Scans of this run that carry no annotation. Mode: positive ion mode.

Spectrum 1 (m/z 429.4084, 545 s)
83.092 (4%)
109.110 (4%)
121.077 (3%)
123.125 (3%)
137.108 (4%)
139.087 (3%)
149.108 (3%)
151.085 (3%)
159.094 (4%)
163.122 (9%)
164.094 (14%)
165.105 (83%)
166.109 (9%)
177.104 (10%)
177.146 (3%)
187.123 (4%)
201.142 (4%)
205.138 (12%)
219.156 (8%)
289.242 (3%)
303.255 (4%)
317.274 (5%)
411.389 (3%)
427.432 (17%)
429.408 (100%)

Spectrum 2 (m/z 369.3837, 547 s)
81.077 (5%)
83.092 (5%)
85.108 (4%)
95.094 (13%)
97.109 (5%)
105.079 (6%)
109.111 (15%)
119.096 (7%)
121.112 (6%)
133.113 (7%)
135.128 (14%)
147.129 (35%)
149.147 (11%)
151.162 (6%)
161.146 (18%)
175.163 (15%)
179.196 (6%)
189.180 (6%)
193.211 (4%)
203.197 (10%)
215.197 (7%)
229.212 (5%)
233.248 (5%)
243.230 (8%)
247.263 (5%)
257.250 (5%)
287.297 (8%)
369.384 (100%)

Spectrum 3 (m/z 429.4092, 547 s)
99.130 (3%)
109.107 (3%)
119.098 (7%)
121.074 (4%)
135.132 (4%)
136.097 (9%)
137.108 (24%)
137.148 (3%)
147.130 (4%)
149.109 (5%)
151.123 (3%)
163.125 (15%)
164.099 (13%)
165.105 (100%)
166.111 (8%)
167.086 (3%)
173.117 (5%)
173.159 (4%)
177.105 (16%)
186.118 (4%)
191.123 (4%)
205.139 (7%)
233.170 (3%)
247.195 (5%)
384.400 (3%)
401.379 (4%)
427.436 (30%)
429.411 (53%)

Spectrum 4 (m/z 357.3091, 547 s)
79.048 (6%)
81.076 (4%)
91.062 (4%)
95.095 (19%)
105.079 (7%)
107.093 (15%)
109.107 (11%)
119.062 (5%)
119.096 (4%)
121.112 (4%)
133.108 (5%)
135.094 (5%)
135.128 (10%)
137.110 (5%)
147.131 (13%)
150.152 (7%)
157.113 (5%)
161.133 (4%)
161.147 (7%)
187.162 (14%)
201.179 (9%)
207.231 (7%)
221.173 (5%)
243.228 (4%)
248.191 (7%)
287.228 (4%)
355.264 (6%)
357.309 (100%)

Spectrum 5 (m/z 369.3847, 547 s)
79.061 (4%)
81.078 (11%)
83.093 (5%)
93.079 (4%)
95.094 (11%)
105.079 (6%)
109.111 (12%)
111.127 (4%)
119.095 (5%)
121.113 (8%)
123.128 (9%)
133.114 (9%)
135.130 (12%)
137.144 (5%)
145.112 (4%)
147.130 (29%)
149.144 (8%)
159.132 (4%)
161.146 (18%)
175.163 (12%)
189.179 (4%)
193.215 (4%)
203.196 (8%)
215.198 (9%)
233.249 (5%)
243.230 (8%)
287.298 (6%)
369.384 (100%)

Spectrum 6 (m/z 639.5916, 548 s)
91.063 (3%)
105.079 (3%)
119.097 (4%)
121.111 (4%)
133.114 (7%)
135.128 (5%)
145.113 (5%)
147.129 (11%)
149.147 (10%)
161.146 (4%)
173.147 (7%)
175.161 (5%)
177.178 (3%)
201.181 (5%)
203.199 (3%)
247.193 (4%)
261.204 (7%)
355.297 (4%)
357.309 (100%)
358.317 (18%)
359.320 (4%)
639.587 (3%)

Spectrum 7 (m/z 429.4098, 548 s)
78.049 (5%)
85.109 (10%)
110.118 (7%)
111.129 (8%)
123.086 (5%)
124.135 (5%)
125.072 (7%)
135.090 (6%)
136.100 (14%)
137.114 (7%)
148.095 (6%)
149.109 (11%)
158.096 (7%)
160.104 (6%)
163.126 (16%)
164.098 (22%)
165.106 (100%)
166.111 (15%)
177.104 (8%)
177.144 (5%)
179.125 (14%)
203.128 (6%)
205.143 (23%)
227.168 (6%)
277.209 (6%)
389.769 (5%)
427.435 (12%)
429.412 (56%)

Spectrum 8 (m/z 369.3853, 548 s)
81.078 (9%)
83.094 (7%)
93.078 (5%)
95.095 (19%)
97.110 (6%)
105.080 (7%)
107.096 (9%)
109.111 (12%)
111.126 (6%)
119.096 (8%)
121.112 (9%)
123.128 (9%)
133.115 (9%)
135.130 (17%)
137.143 (6%)
147.130 (30%)
149.146 (13%)
161.148 (25%)
165.180 (5%)
175.165 (11%)
189.179 (10%)
215.199 (5%)
217.218 (5%)
229.215 (6%)
233.247 (6%)
243.231 (7%)
259.267 (7%)
369.386 (100%)

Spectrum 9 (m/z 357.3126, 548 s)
91.064 (5%)
93.082 (7%)
95.095 (12%)
105.081 (9%)
109.110 (5%)
120.100 (10%)
121.113 (8%)
135.128 (6%)
141.105 (6%)
145.113 (12%)
147.127 (8%)
149.145 (12%)
151.163 (6%)
159.137 (8%)
161.131 (6%)
161.148 (6%)
173.149 (12%)
177.144 (6%)
188.175 (5%)
195.156 (8%)
201.182 (10%)
203.199 (8%)
215.203 (11%)
231.201 (5%)
275.228 (5%)
316.761 (6%)
350.781 (6%)
357.311 (100%)

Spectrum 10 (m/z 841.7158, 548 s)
255.255 (4%)
256.261 (3%)
283.288 (4%)
284.294 (3%)
311.324 (1%)
585.454 (1%)
613.480 (1%)
837.755 (17%)
838.761 (16%)
839.761 (6%)
841.715 (100%)

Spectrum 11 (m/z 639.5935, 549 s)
101.071 (4%)
109.113 (5%)
119.096 (8%)
121.084 (3%)
121.114 (7%)
131.100 (3%)
145.114 (6%)
147.129 (12%)
148.133 (4%)
149.145 (4%)
161.149 (4%)
173.156 (3%)
175.167 (6%)
201.181 (11%)
209.172 (4%)
215.200 (6%)
229.216 (7%)
243.232 (6%)
247.194 (4%)
261.206 (6%)
311.323 (5%)
339.297 (5%)
357.311 (100%)
358.276 (4%)
358.315 (35%)
359.318 (6%)

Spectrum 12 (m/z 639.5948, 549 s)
83.095 (4%)
95.095 (8%)
105.085 (5%)
119.093 (5%)
121.109 (4%)
133.113 (6%)
135.128 (14%)
147.135 (9%)
149.148 (5%)
157.120 (3%)
161.147 (4%)
163.137 (4%)
163.159 (5%)
193.141 (3%)
215.197 (9%)
235.035 (4%)
243.232 (6%)
249.206 (6%)
261.203 (6%)
264.291 (3%)
284.297 (3%)
311.327 (14%)
313.329 (3%)
357.310 (100%)
358.314 (23%)
603.549 (3%)
637.441 (4%)
637.591 (5%)

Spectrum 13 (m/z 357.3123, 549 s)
81.077 (11%)
95.096 (11%)
101.070 (13%)
105.077 (9%)
107.093 (8%)
108.100 (10%)
115.064 (9%)
119.101 (9%)
125.145 (8%)
133.114 (15%)
135.132 (24%)
137.110 (8%)
147.131 (16%)
159.132 (20%)
175.165 (19%)
181.143 (14%)
187.166 (10%)
189.184 (9%)
215.191 (14%)
223.182 (9%)
225.198 (11%)
229.220 (10%)
243.227 (11%)
244.235 (14%)
247.194 (39%)
249.206 (12%)
339.295 (9%)
357.311 (100%)

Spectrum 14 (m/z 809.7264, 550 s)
149.148 (1%)
166.146 (1%)
264.291 (1%)
283.289 (3%)
284.294 (1%)
311.324 (7%)
312.329 (1%)
349.316 (1%)
365.310 (1%)
422.391 (1%)
502.573 (1%)
535.325 (1%)
795.775 (1%)
805.760 (1%)
806.711 (1%)
807.697 (1%)
809.726 (100%)

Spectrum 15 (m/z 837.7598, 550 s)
227.222 (29%)
228.227 (5%)
255.256 (86%)
256.263 (16%)
283.291 (87%)
284.292 (16%)
311.326 (15%)
312.325 (9%)
833.816 (3%)
834.802 (3%)
835.665 (9%)
835.750 (3%)
837.763 (100%)

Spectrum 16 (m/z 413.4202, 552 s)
85.112 (3%)
91.065 (4%)
97.075 (23%)
97.110 (3%)
98.078 (3%)
109.077 (25%)
110.080 (3%)
121.113 (6%)
123.096 (3%)
123.129 (7%)
124.103 (4%)
125.146 (7%)
131.097 (6%)
147.134 (6%)
149.145 (5%)
151.166 (3%)
163.138 (4%)
171.133 (3%)
177.150 (4%)
179.198 (4%)
203.164 (3%)
211.173 (3%)
215.209 (3%)
255.244 (3%)
301.278 (3%)
395.389 (4%)
411.400 (7%)
413.423 (100%)

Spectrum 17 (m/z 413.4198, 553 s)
81.077 (6%)
83.056 (3%)
83.101 (2%)
97.076 (23%)
109.077 (32%)
109.114 (3%)
123.093 (11%)
123.132 (4%)
133.116 (2%)
137.115 (2%)
143.101 (3%)
145.112 (3%)
151.092 (2%)
157.103 (2%)
159.135 (4%)
179.216 (2%)
189.175 (2%)
218.181 (2%)
219.201 (2%)
219.229 (2%)
229.220 (2%)
305.344 (3%)
315.295 (2%)
367.366 (2%)
395.422 (4%)
396.419 (2%)
411.408 (6%)
413.422 (100%)

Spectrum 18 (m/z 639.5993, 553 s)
81.079 (4%)
105.081 (11%)
121.113 (7%)
127.126 (5%)
133.114 (5%)
145.118 (8%)
163.164 (7%)
175.169 (10%)
181.138 (4%)
201.186 (11%)
215.204 (14%)
218.219 (5%)
229.223 (7%)
255.096 (4%)
259.955 (5%)
261.213 (7%)
273.221 (4%)
283.231 (5%)
283.291 (5%)
299.298 (4%)
301.246 (5%)
311.327 (25%)
312.348 (5%)
357.316 (100%)
358.323 (11%)
621.657 (5%)
636.584 (5%)
637.566 (13%)

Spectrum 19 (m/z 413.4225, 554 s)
77.010 (1%)
81.079 (3%)
83.058 (3%)
95.097 (3%)
97.076 (28%)
99.126 (1%)
107.098 (1%)
109.077 (28%)
123.092 (2%)
135.132 (5%)
159.132 (2%)
163.164 (2%)
173.152 (4%)
177.145 (2%)
184.142 (1%)
187.176 (2%)
201.184 (2%)
205.180 (1%)
219.233 (1%)
235.266 (2%)
259.237 (2%)
273.250 (2%)
375.687 (1%)
382.734 (2%)
395.415 (3%)
396.411 (3%)
411.414 (1%)
413.421 (100%)

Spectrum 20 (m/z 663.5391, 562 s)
147.137 (4%)
251.078 (15%)
307.149 (3%)
327.121 (32%)
328.123 (5%)
383.192 (22%)
384.192 (5%)
439.259 (45%)
440.264 (11%)
495.330 (44%)
496.334 (10%)
551.400 (32%)
552.404 (15%)
607.470 (96%)
608.472 (35%)
609.473 (6%)
663.540 (100%)

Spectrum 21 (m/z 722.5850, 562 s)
251.076 (11%)
252.086 (4%)
307.144 (4%)
309.324 (3%)
311.331 (11%)
327.121 (38%)
328.125 (9%)
335.858 (4%)
383.190 (25%)
439.259 (69%)
440.261 (34%)
441.268 (5%)
495.265 (5%)
495.329 (100%)
496.332 (50%)
497.329 (6%)
551.399 (25%)
552.405 (8%)
607.467 (36%)
608.469 (8%)
663.541 (98%)
664.543 (65%)
665.544 (10%)
685.509 (6%)
686.526 (4%)

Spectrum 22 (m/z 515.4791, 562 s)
89.019 (27%)
115.037 (14%)
143.035 (100%)
144.035 (5%)
145.032 (4%)
161.046 (15%)
162.052 (4%)
329.257 (9%)

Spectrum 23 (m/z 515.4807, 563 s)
89.018 (38%)
115.037 (9%)
143.035 (100%)
144.036 (7%)
145.029 (5%)
161.051 (10%)
179.061 (4%)
329.258 (11%)

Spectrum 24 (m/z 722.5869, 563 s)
89.073 (3%)
215.016 (4%)
233.068 (4%)
251.081 (9%)
252.089 (6%)
307.144 (5%)
327.120 (45%)
329.129 (4%)
383.191 (27%)
384.192 (4%)
439.262 (67%)
440.270 (19%)
495.331 (100%)
496.339 (27%)
497.342 (13%)
551.402 (19%)
552.412 (12%)
553.411 (7%)
607.469 (27%)
608.480 (8%)
609.467 (4%)
609.511 (3%)
663.542 (75%)
664.548 (28%)
665.558 (11%)
685.522 (10%)
719.583 (5%)

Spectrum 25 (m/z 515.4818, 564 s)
89.018 (25%)
115.037 (7%)
143.036 (100%)
144.040 (5%)
145.029 (4%)
161.046 (8%)
329.258 (14%)
330.260 (3%)

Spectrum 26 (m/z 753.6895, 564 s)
88.071 (1%)
97.114 (1%)
115.091 (1%)
123.133 (1%)
147.126 (1%)
165.125 (1%)
230.172 (1%)
245.262 (1%)
251.083 (1%)
255.265 (1%)
283.300 (2%)
311.344 (2%)
313.348 (1%)
328.363 (1%)
329.371 (1%)
409.349 (1%)
454.334 (1%)
469.371 (1%)
496.489 (1%)
525.451 (1%)
544.750 (1%)
634.024 (1%)
663.555 (1%)
664.544 (1%)
716.833 (1%)
723.060 (1%)
750.749 (1%)
753.688 (100%)

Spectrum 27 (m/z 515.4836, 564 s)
89.019 (20%)
115.036 (11%)
143.036 (100%)
144.041 (7%)
161.048 (14%)
179.063 (5%)
329.259 (11%)

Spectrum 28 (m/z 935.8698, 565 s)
255.267 (13%)
283.302 (100%)
284.306 (18%)
311.337 (14%)

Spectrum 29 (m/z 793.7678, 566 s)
115.039 (1%)
143.034 (1%)
199.118 (1%)
227.114 (1%)
227.230 (1%)
250.152 (1%)
255.262 (1%)
256.270 (1%)
266.314 (1%)
269.287 (3%)
279.267 (1%)
283.309 (4%)
284.307 (1%)
300.337 (1%)
311.343 (3%)
312.349 (6%)
313.356 (1%)
468.533 (1%)
509.449 (2%)
663.570 (1%)
694.044 (1%)
720.356 (1%)
747.608 (1%)
789.818 (1%)
790.496 (1%)
791.649 (3%)
791.828 (1%)
793.767 (100%)

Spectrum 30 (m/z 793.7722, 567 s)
87.039 (1%)
193.153 (1%)
194.016 (1%)
197.121 (1%)
199.143 (1%)
209.179 (1%)
236.193 (1%)
241.228 (1%)
269.292 (1%)
270.285 (1%)
272.239 (1%)
281.297 (1%)
283.301 (2%)
284.320 (1%)
311.337 (3%)
312.270 (1%)
312.340 (2%)
313.347 (1%)
407.312 (1%)
736.014 (1%)
762.591 (1%)
782.972 (1%)
789.570 (1%)
789.686 (1%)
789.809 (1%)
791.658 (3%)
792.098 (1%)
793.770 (100%)

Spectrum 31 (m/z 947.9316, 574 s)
283.310 (14%)
309.328 (4%)
311.346 (100%)
312.350 (18%)

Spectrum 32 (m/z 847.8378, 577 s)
255.276 (11%)
256.278 (3%)
283.313 (100%)
284.318 (21%)
311.350 (10%)

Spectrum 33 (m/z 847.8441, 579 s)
255.279 (22%)
256.281 (7%)
283.315 (100%)
284.319 (21%)
285.323 (3%)
311.351 (12%)
312.352 (3%)

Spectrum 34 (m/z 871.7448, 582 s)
431.272 (6%)
433.320 (4%)
446.301 (6%)
447.297 (6%)
459.310 (24%)
460.316 (23%)
461.324 (11%)
477.324 (4%)
491.342 (3%)
505.327 (11%)
519.348 (3%)
533.360 (48%)
534.358 (19%)
535.379 (3%)
592.386 (28%)
593.395 (91%)
594.397 (32%)
595.398 (9%)
869.724 (4%)
869.844 (100%)
871.750 (97%)

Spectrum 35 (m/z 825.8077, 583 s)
138.165 (1%)
264.328 (1%)
271.305 (1%)
283.320 (2%)
284.327 (1%)
311.363 (1%)
342.348 (1%)
504.995 (1%)
543.494 (1%)
543.565 (1%)
569.518 (1%)
616.588 (1%)
818.695 (1%)
821.841 (1%)
823.390 (1%)
825.811 (100%)

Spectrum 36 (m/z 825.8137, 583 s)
109.126 (1%)
145.136 (1%)
171.123 (1%)
202.144 (1%)
255.288 (1%)
264.258 (1%)
283.322 (4%)
284.326 (2%)
285.329 (1%)
312.371 (1%)
541.493 (1%)
543.511 (1%)
569.519 (1%)
630.752 (1%)
821.889 (1%)
822.873 (1%)
823.832 (1%)
825.814 (100%)

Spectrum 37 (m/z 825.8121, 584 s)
283.322 (2%)
284.323 (2%)
309.352 (1%)
312.363 (1%)
325.394 (1%)
821.876 (1%)
822.863 (1%)
825.814 (100%)

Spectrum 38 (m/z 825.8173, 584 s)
255.290 (1%)
256.322 (1%)
283.324 (2%)
284.330 (1%)
309.336 (1%)
311.357 (1%)
312.359 (1%)
569.522 (1%)
821.867 (1%)
823.812 (1%)
825.816 (100%)

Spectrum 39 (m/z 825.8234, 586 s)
118.118 (1%)
183.200 (1%)
255.290 (2%)
256.294 (1%)
283.329 (2%)
284.326 (1%)
312.367 (1%)
503.350 (1%)
549.373 (1%)
564.767 (1%)
569.517 (1%)
805.864 (1%)
814.854 (1%)
820.272 (1%)
821.858 (2%)
822.897 (1%)
823.856 (1%)
825.826 (100%)

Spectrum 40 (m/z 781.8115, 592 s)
184.111 (1%)
283.331 (2%)
284.335 (1%)
525.510 (1%)
777.850 (1%)
781.809 (100%)

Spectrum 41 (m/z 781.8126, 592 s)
283.334 (1%)
284.336 (1%)
525.498 (1%)
777.868 (1%)
781.811 (100%)

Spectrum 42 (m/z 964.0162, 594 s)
283.335 (100%)
284.338 (17%)
311.373 (93%)
312.378 (21%)

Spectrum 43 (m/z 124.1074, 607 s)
79.067 (6%)
124.108 (100%)

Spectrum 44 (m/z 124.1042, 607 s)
83.075 (15%)
108.075 (3%)
124.103 (100%)

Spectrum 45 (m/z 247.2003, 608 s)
109.096 (11%)
118.102 (7%)
124.104 (100%)
148.108 (10%)
189.138 (5%)
230.172 (5%)

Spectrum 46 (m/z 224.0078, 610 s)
90.986 (18%)
93.077 (18%)
114.961 (13%)
125.100 (20%)
130.954 (13%)
132.972 (64%)
139.157 (9%)
140.955 (20%)
141.970 (13%)
149.035 (18%)
155.988 (37%)
159.981 (12%)
164.939 (25%)
177.974 (37%)
179.141 (6%)
181.127 (18%)
187.982 (16%)
200.990 (100%)
201.948 (13%)
201.999 (13%)

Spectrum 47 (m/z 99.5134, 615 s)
74.940 (5%)
78.999 (7%)
87.007 (24%)
88.006 (22%)
92.947 (6%)
97.010 (100%)
98.011 (6%)

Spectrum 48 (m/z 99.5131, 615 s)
74.937 (3%)
88.006 (37%)
96.011 (13%)
97.010 (100%)
97.132 (4%)
98.008 (7%)

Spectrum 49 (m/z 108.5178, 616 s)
74.939 (25%)
82.067 (16%)
85.008 (27%)
87.004 (82%)
92.950 (24%)
95.011 (24%)
96.011 (100%)
97.010 (84%)
97.073 (14%)
98.010 (17%)
101.961 (21%)

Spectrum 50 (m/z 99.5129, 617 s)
74.939 (9%)
79.001 (11%)
87.005 (29%)
88.005 (49%)
89.000 (10%)
90.947 (8%)
96.009 (100%)
97.011 (86%)
97.088 (5%)
98.009 (8%)

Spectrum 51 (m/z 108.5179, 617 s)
87.006 (100%)
92.939 (9%)
95.012 (45%)
95.031 (16%)
96.011 (68%)
97.010 (57%)
98.961 (11%)
99.014 (15%)
100.024 (11%)
102.921 (10%)
105.016 (33%)
105.127 (8%)
106.016 (44%)
106.042 (5%)
106.915 (4%)

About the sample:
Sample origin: Homo sapiens
Instrument: maXis
Preparation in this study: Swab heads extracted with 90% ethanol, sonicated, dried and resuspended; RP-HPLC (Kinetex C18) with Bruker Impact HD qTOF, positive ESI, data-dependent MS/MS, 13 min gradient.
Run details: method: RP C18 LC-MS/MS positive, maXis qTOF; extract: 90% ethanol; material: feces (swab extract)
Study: AMG 500 antibiotics 09222016
